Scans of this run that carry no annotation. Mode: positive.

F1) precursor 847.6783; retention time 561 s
{57.036, 19.1}
{93.872, 9.6}
{328.207, 9.0}
{381.899, 12.5}
{392.353, 11.3}
{417.030, 12.0}
{566.383, 12.4}
{567.433, 17.8}
{621.478, 11.0}
{659.726, 15.1}
{694.398, 9.0}
{797.343, 8.9}
{845.794, 11.1}
{847.687, 100.0}

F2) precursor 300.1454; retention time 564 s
{43.051, 6.7}
{63.903, 7.6}
{69.018, 21.1}
{90.956, 7.2}
{93.059, 13.2}
{94.059, 7.1}
{98.891, 6.7}
{106.062, 100.0}
{118.997, 14.8}
{133.023, 10.5}
{217.041, 7.4}
{272.935, 6.8}
{282.131, 11.9}
{300.148, 29.5}

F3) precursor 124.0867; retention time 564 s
{41.101, 11.4}
{81.773, 14.4}
{83.061, 16.6}
{90.262, 12.0}
{96.061, 12.0}
{102.221, 100.0}
{104.474, 13.1}
{106.450, 12.4}
{111.541, 15.6}

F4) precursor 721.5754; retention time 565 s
{59.063, 10.3}
{60.056, 15.5}
{82.063, 10.3}
{320.902, 11.0}
{377.656, 6.0}
{397.273, 31.3}
{423.014, 5.4}
{448.773, 4.9}
{450.832, 6.2}
{527.323, 13.2}
{612.944, 5.1}
{650.138, 15.4}
{710.429, 5.0}
{721.572, 100.0}

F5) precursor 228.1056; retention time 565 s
{50.004, 24.9}
{51.948, 12.5}
{59.038, 64.4}
{59.064, 16.6}
{60.972, 11.6}
{77.048, 17.9}
{78.029, 21.9}
{93.056, 69.8}
{106.065, 100.0}
{106.119, 20.8}
{130.059, 42.1}
{156.157, 11.3}
{212.167, 26.4}
{228.106, 14.1}

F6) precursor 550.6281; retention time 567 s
{61.046, 11.6}
{96.061, 5.8}
{171.979, 5.9}
{230.215, 6.6}
{234.955, 5.1}
{274.161, 5.4}
{345.732, 5.1}
{440.906, 5.4}
{506.455, 5.1}
{518.117, 5.5}
{519.779, 8.9}
{532.175, 8.6}
{539.011, 14.3}
{550.630, 100.0}

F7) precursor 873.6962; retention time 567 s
{54.908, 5.4}
{144.869, 5.8}
{292.098, 5.7}
{431.360, 5.7}
{465.003, 5.3}
{513.090, 5.8}
{563.356, 6.3}
{593.462, 6.6}
{618.121, 7.7}
{621.502, 9.4}
{646.763, 8.3}
{726.317, 12.4}
{741.714, 7.1}
{873.694, 100.0}

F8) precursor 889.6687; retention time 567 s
{51.046, 10.8}
{233.987, 9.3}
{241.918, 8.9}
{280.323, 8.6}
{420.466, 8.7}
{452.907, 8.7}
{484.515, 8.7}
{499.001, 9.1}
{633.046, 9.5}
{742.165, 27.3}
{776.033, 8.5}
{844.574, 26.6}
{867.228, 13.0}
{889.663, 100.0}

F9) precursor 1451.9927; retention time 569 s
{232.855, 4.5}
{308.804, 4.1}
{337.263, 14.2}
{599.502, 78.1}
{599.598, 13.0}
{599.652, 6.6}
{599.825, 4.9}
{600.495, 6.6}
{601.518, 100.0}
{602.057, 4.2}
{602.213, 5.2}
{602.531, 14.2}
{627.523, 6.8}
{703.451, 5.6}

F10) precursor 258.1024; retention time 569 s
{45.031, 43.0}
{45.047, 17.0}
{58.067, 22.7}
{68.998, 28.6}
{69.018, 13.3}
{78.985, 11.1}
{80.047, 12.0}
{83.978, 15.1}
{84.011, 9.2}
{105.068, 30.3}
{106.066, 100.0}
{223.269, 15.2}
{228.181, 10.6}
{240.074, 8.6}

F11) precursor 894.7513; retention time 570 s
{81.065, 14.6}
{151.143, 7.9}
{221.060, 7.4}
{337.263, 20.4}
{377.257, 27.3}
{402.486, 7.2}
{487.430, 7.9}
{490.413, 10.2}
{580.046, 7.6}
{593.518, 13.5}
{597.493, 79.7}
{599.500, 100.0}
{620.859, 9.0}
{894.739, 8.4}

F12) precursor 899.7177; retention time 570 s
{93.066, 62.9}
{93.116, 27.9}
{101.009, 54.0}
{131.002, 100.0}
{202.164, 27.3}
{339.255, 34.7}
{443.421, 24.5}
{544.047, 26.6}
{565.367, 29.7}
{602.565, 51.8}
{612.503, 26.2}
{709.602, 28.2}
{800.005, 27.8}
{873.853, 37.0}

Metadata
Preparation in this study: Lateral prostate snap-frozen, extracted with acetonitrile:isopropanol:water (3:3:2), dried, resuspended in 50% acetonitrile; Q-TOF LC-MS/MS positive mode.
Run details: method: Q-TOF LC-MS/MS positive mode; run type: pooled QC
Project: Metabolomics Workbench ST000331 - GNPS - Effects of Zinc on GI tract metabolites (Part 2: Prostate)
Repository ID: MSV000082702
